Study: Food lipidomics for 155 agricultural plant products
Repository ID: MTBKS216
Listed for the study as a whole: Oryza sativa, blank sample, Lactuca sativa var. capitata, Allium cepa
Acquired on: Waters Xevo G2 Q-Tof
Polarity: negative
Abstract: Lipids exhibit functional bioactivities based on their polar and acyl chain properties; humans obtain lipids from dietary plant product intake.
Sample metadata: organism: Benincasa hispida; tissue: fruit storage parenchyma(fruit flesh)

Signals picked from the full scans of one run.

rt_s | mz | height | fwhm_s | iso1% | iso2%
599 | 219.848 | 4.4e2 | 4 | - | -
599 | 255.822 | 2.2e2 | 3 | - | -
599 | 693.455 | 2.9e2 | 3 | - | -
599 | 672.483 | 2.5e2 | 2 | - | -
600 | 695.473 | 4.1e2 | 2 | - | -
600 | 144.883 | 3.6e2 | 3 | - | -
600 | 257.821 | 1.9e2 | 4 | - | -
600 | 322.718 | 3.9e2 | 4 | - | -
600 | 243.902 | 3.2e2 | 2 | - | -
600 | 189.859 | 2.0e2 | 2 | - | -
601 | 195.814 | 3.4e2 | 2 | - | -
601 | 231.931 | 2.2e2 | 5 | - | -
601 | 485.286 | 2.0e2 | 4 | - | -
601 | 734.462 | 1.9e2 | 2 | - | -
601 | 286.761 | 1.8e2 | 2 | - | -
602 | 124.051 | 2.9e2 | 3 | - | -
602 | 672.480 | 1.6e2 | 2 | - | -
602 | 299.200 | 3.1e2 | 2 | - | -
602 | 695.460 | 2.4e2 | 1 | - | -
602 | 134.895 | 2.0e2 | 3 | - | -
602 | 758.462 | 1.8e2 | 1 | - | -
603 | 734.480 | 1.8e2 | 1 | - | -
603 | 670.458 | 1.7e2 | 3 | - | -
604 | 148.053 | 3.0e2 | 3 | - | -
604 | 693.451 | 3.1e2 | 4 | - | -
604 | 324.713 | 1.9e2 | 3 | - | -
604 | 157.935 | 1.6e2 | 2 | - | -
604 | 143.954 | 1.7e2 | 2 | - | -
605 | 320.715 | 4.8e2 | 3 | - | -
605 | 142.882 | 3.2e2 | 3 | - | -
605 | 672.467 | 1.6e2 | 3 | - | -
605 | 199.806 | 3.5e2 | 9 | - | -
605 | 180.859 | 2.4e2 | 3 | - | -
605 | 106.042 | 2.3e2 | 4 | - | -
605 | 134.892 | 1.8e2 | 1 | - | -
605 | 243.900 | 2.9e2 | 6 | - | -
605 | 221.845 | 2.5e2 | 3 | - | -
605 | 182.858 | 1.8e2 | 2 | - | -
605 | 319.230 | 1.6e2 | 1 | - | -
606 | 695.471 | 3.6e2 | 1 | - | -
606 | 257.822 | 3.0e2 | 3 | - | -
606 | 216.881 | 1.7e2 | 3 | - | -
606 | 670.449 | 1.9e2 | 2 | - | -
607 | 142.885 | 5.5e2 | 3 | - | -
607 | 124.052 | 1.9e2 | 2 | - | -
607 | 255.820 | 2.6e2 | 2 | - | -
608 | 144.881 | 3.9e2 | 7 | - | -
608 | 672.466 | 3.2e2 | 3 | - | -
608 | 134.034 | 1.8e2 | 5 | - | -
608 | 136.052 | 3.5e2 | 3 | - | -
608 | 732.439 | 1.9e2 | 2 | - | -
609 | 219.844 | 3.4e2 | 6 | - | -
609 | 255.825 | 2.6e2 | 3 | - | -
609 | 150.069 | 1.9e2 | 3 | - | -
609 | 669.453 | 4.6e2 | 4 | - | -
609 | 320.715 | 4.4e2 | 4 | - | -
610 | 123.057 | 1.9e2 | 7 | - | -
610 | 139.009 | 2.3e2 | 2 | - | -
610 | 299.205 | 4.7e2 | 5 | - | -
610 | 324.708 | 2.0e2 | 2 | - | -
611 | 670.469 | 1.7e2 | 5 | - | -
611 | 182.841 | 1.6e2 | 2 | - | -
611 | 693.450 | 3.5e2 | 4 | - | -
611 | 195.810 | 4.9e2 | 4 | - | -
611 | 695.464 | 3.0e2 | 2 | - | -
612 | 150.067 | 2.0e2 | 5 | - | -
612 | 670.457 | 2.9e2 | 2 | - | -
612 | 189.862 | 2.2e2 | 3 | - | -
612 | 195.814 | 4.6e2 | 1 | - | -
612 | 320.720 | 3.9e2 | 2 | - | -
613 | 221.840 | 2.8e2 | 2 | - | -
613 | 139.009 | 2.0e2 | 3 | - | -
613 | 286.755 | 2.0e2 | 2 | - | -
613 | 134.036 | 2.2e2 | 5 | - | -
614 | 187.944 | 4.4e2 | 1 | - | -
614 | 146.881 | 1.6e2 | 3 | - | -
614 | 197.812 | 4.0e2 | 4 | - | -
615 | 121.042 | 3.3e2 | 3 | - | -
615 | 671.465 | 3.3e2 | 2 | - | -
615 | 693.459 | 3.0e2 | 2 | - | -
615 | 106.040 | 2.2e2 | 2 | - | -
615 | 299.199 | 3.8e2 | 2 | - | -
615 | 670.465 | 1.7e2 | 4 | - | -
616 | 182.838 | 1.6e2 | 2 | - | -
616 | 221.844 | 3.0e2 | 3 | - | -
616 | 672.479 | 2.7e2 | 6 | - | -
616 | 669.455 | 3.6e2 | 6 | - | -
616 | 243.896 | 2.6e2 | 2 | - | -
617 | 219.846 | 5.1e2 | 9 | - | -
617 | 324.716 | 2.3e2 | 2 | - | -
617 | 430.635 | 1.6e2 | 2 | - | -
617 | 158.977 | 4.2e2 | 2 | - | -
617 | 130.045 | 2.0e2 | 4 | - | -
617 | 255.819 | 2.0e2 | 6 | - | -
617 | 694.458 | 1.6e2 | 2 | - | -
618 | 187.940 | 1.6e2 | 2 | - | -
618 | 299.199 | 5.6e2 | 1 | - | -
618 | 695.468 | 2.8e2 | 5 | - | -
618 | 672.470 | 1.7e2 | 2 | - | -
618 | 197.811 | 4.3e2 | 3 | - | -
